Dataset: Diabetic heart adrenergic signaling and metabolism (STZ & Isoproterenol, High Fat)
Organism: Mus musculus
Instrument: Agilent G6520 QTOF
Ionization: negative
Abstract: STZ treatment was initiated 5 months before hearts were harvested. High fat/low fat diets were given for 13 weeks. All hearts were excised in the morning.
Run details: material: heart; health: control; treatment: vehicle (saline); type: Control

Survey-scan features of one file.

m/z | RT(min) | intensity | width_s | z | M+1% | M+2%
521.012 | 8.99 | 6.1e4 | 48 | 1 | 15 | 21
1043.037 | 8.99 | 8.4e3 | 21 | 1 | 29 | -
118.043 | 8.99 | 6.2e3 | 41 | - | - | -
920.022 | 8.99 | 4.9e3 | 18 | 1 | 25 | 18
1168.047 | 8.99 | 4.7e3 | 17 | 1 | 39 | 57
793.014 | 9.04 | 2.3e4 | 16 | 1 | 23 | 33
166.007 | 9.04 | 2.0e4 | 10 | - | - | -
918.025 | 9.04 | 1.3e4 | 18 | - | - | -
668.003 | 9.04 | 6.4e3 | 16 | 1 | 24 | 34
940.005 | 9.05 | 7.0e3 | 12 | 1 | 27 | 35
1065.017 | 9.05 | 5.5e3 | 12 | 1 | 39 | 50
270.990 | 9.07 | 1.8e5 | 27 | 1 | 7 | 10
176.029 | 9.07 | 4.9e3 | 12 | - | - | -
542.993 | 9.09 | 3.8e4 | 15 | 1 | 14 | 21
814.996 | 9.09 | 1.3e4 | 12 | 1 | 21 | 32
163.990 | 9.09 | 4.8e3 | 26 | - | - | -
417.982 | 9.12 | 4.0e4 | 15 | 1 | 10 | 16
836.977 | 9.12 | 8.7e3 | 10 | 1 | 20 | 31
564.974 | 9.14 | 2.8e4 | 12 | 1 | 15 | 22
711.965 | 9.14 | 1.2e4 | 10 | 1 | 16 | 26
858.958 | 9.14 | 6.6e3 | 9 | 1 | 23 | 37
586.027 | 9.15 | 6.5e3 | 12 | 1 | 19 | -
196.017 | 9.15 | 4.9e3 | 12 | - | - | -
439.036 | 9.19 | 1.6e4 | 15 | 1 | 16 | 14
151.992 | 9.19 | 5.2e3 | 12 | - | - | -
328.947 | 9.19 | 5.2e3 | 14 | - | - | -
178.007 | 9.20 | 9.0e3 | 13 | 1 | 10 | -
475.938 | 9.20 | 6.3e3 | 11 | - | - | -
292.044 | 9.24 | 6.0e4 | 21 | 1 | 11 | 6
181.955 | 9.24 | 1.4e4 | 24 | - | - | -
496.992 | 9.24 | 6.2e3 | 14 | 1 | 17 | 49
183.952 | 9.24 | 5.7e3 | 29 | - | - | -
314.025 | 9.25 | 9.0e3 | 23 | 1 | 15 | 9
174.078 | 9.27 | 9.3e3 | 23 | - | - | -
460.089 | 9.29 | 1.2e4 | 18 | - | - | -
350.000 | 9.30 | 9.5e3 | 20 | - | - | -
109.033 | 9.30 | 6.2e3 | 28 | 1 | 10 | -
145.052 | 9.32 | 4.0e5 | 27 | 1 | 6 | 1
127.043 | 9.32 | 4.6e4 | 28 | - | - | -
131.074 | 9.32 | 1.4e4 | 25 | 1 | 8 | -
518.046 | 9.32 | 5.8e3 | 18 | - | - | -
128.029 | 9.34 | 1.6e4 | 30 | - | - | -
313.097 | 9.35 | 6.4e4 | 18 | 1 | 14 | -
481.144 | 9.35 | 7.3e3 | 14 | - | - | -
335.079 | 9.37 | 1.5e4 | 18 | 1 | 15 | 4
978.619 | 9.37 | 5.0e3 | 23 | - | - | -
203.008 | 9.39 | 3.4e4 | 22 | 1 | 7 | 34
371.054 | 9.39 | 1.1e4 | 17 | 1 | 19 | 38
539.102 | 9.39 | 4.8e3 | 15 | 1 | 28 | 40
167.033 | 9.40 | 7.0e4 | 25 | 1 | 7 | -
357.060 | 9.40 | 7.7e3 | 20 | 1 | 15 | -
249.033 | 9.42 | 5.1e3 | 17 | - | - | -
393.035 | 9.42 | 5.1e3 | 20 | - | - | -
124.988 | 9.44 | 1.2e4 | 11 | - | - | -
227.052 | 9.44 | 1.1e4 | 26 | - | - | -
568.244 | 9.47 | 1.6e4 | 17 | 1 | 31 | 14
207.029 | 9.48 | 1.1e4 | 20 | 1 | 9 | -
224.990 | 9.48 | 9.3e3 | 23 | - | - | -
59.009 | 9.60 | 6.0e3 | 56 | - | - | -
228.919 | 9.70 | 4.9e3 | 22 | - | - | -
122.959 | 9.73 | 9.1e3 | 28 | - | - | -
141.007 | 9.75 | 1.5e4 | 58 | - | - | -
188.928 | 9.75 | 1.1e4 | 25 | 1 | 3 | -
246.885 | 9.78 | 5.9e3 | 24 | - | - | -
104.028 | 9.85 | 7.3e3 | 24 | - | - | -
325.091 | 10.03 | 6.8e3 | 29 | 1 | 16 | 7
131.037 | 10.10 | 1.2e4 | 26 | - | - | -
212.008 | 10.18 | 5.0e3 | 29 | - | - | -
152.873 | 10.20 | 4.5e3 | 27 | - | - | -
773.503 | 10.21 | 1.6e4 | 31 | 1 | 47 | 14
154.052 | 10.25 | 4.1e4 | 31 | - | - | -
762.478 | 10.26 | 3.0e4 | 231 | - | - | -
789.497 | 10.30 | 9.4e3 | 251 | 1 | 32 | -
92.921 | 10.30 | 7.5e3 | 32 | - | - | -
266.789 | 10.33 | 5.8e3 | 18 | - | - | -
270.783 | 10.35 | 6.0e3 | 18 | - | - | -
868.530 | 10.38 | 2.0e4 | 34 | 1 | 54 | 48
763.481 | 10.38 | 1.5e4 | 234 | - | - | -
94.918 | 10.38 | 5.0e3 | 32 | - | - | -
300.024 | 10.40 | 8.7e3 | 9 | 1 | 9 | 7
268.787 | 10.40 | 8.7e3 | 19 | - | - | -
145.042 | 10.41 | 6.4e4 | 10 | 1 | 8 | 2
186.101 | 10.41 | 6.2e3 | 6 | - | - | -
188.928 | 10.53 | 7.5e3 | 48 | - | - | -
246.884 | 10.55 | 5.3e3 | 39 | - | - | -
192.996 | 10.61 | 5.2e3 | 18 | 1 | 12 | -
171.017 | 10.63 | 7.0e3 | 15 | - | - | -
87.002 | 10.63 | 4.9e3 | 13 | - | - | -
201.026 | 10.65 | 3.2e4 | 9 | 1 | 7 | -
108.983 | 10.65 | 7.3e3 | 14 | - | - | -
223.006 | 10.65 | 6.2e3 | 11 | - | - | -
148.975 | 10.65 | 6.0e3 | 15 | - | - | -
146.973 | 10.65 | 6.0e3 | 12 | - | - | -
187.031 | 10.66 | 1.1e6 | 15 | 1 | 7 | 2
186.034 | 10.66 | 2.8e5 | 15 | - | - | -
115.013 | 10.66 | 8.9e4 | 15 | 1 | 4 | -
1009.989 | 10.66 | 3.3e4 | 14 | 1 | 24 | 5
220.998 | 10.66 | 1.2e4 | 15 | 1 | 13 | -
110.998 | 10.66 | 7.3e3 | 15 | - | - | -
89.018 | 10.66 | 6.0e3 | 14 | - | - | -
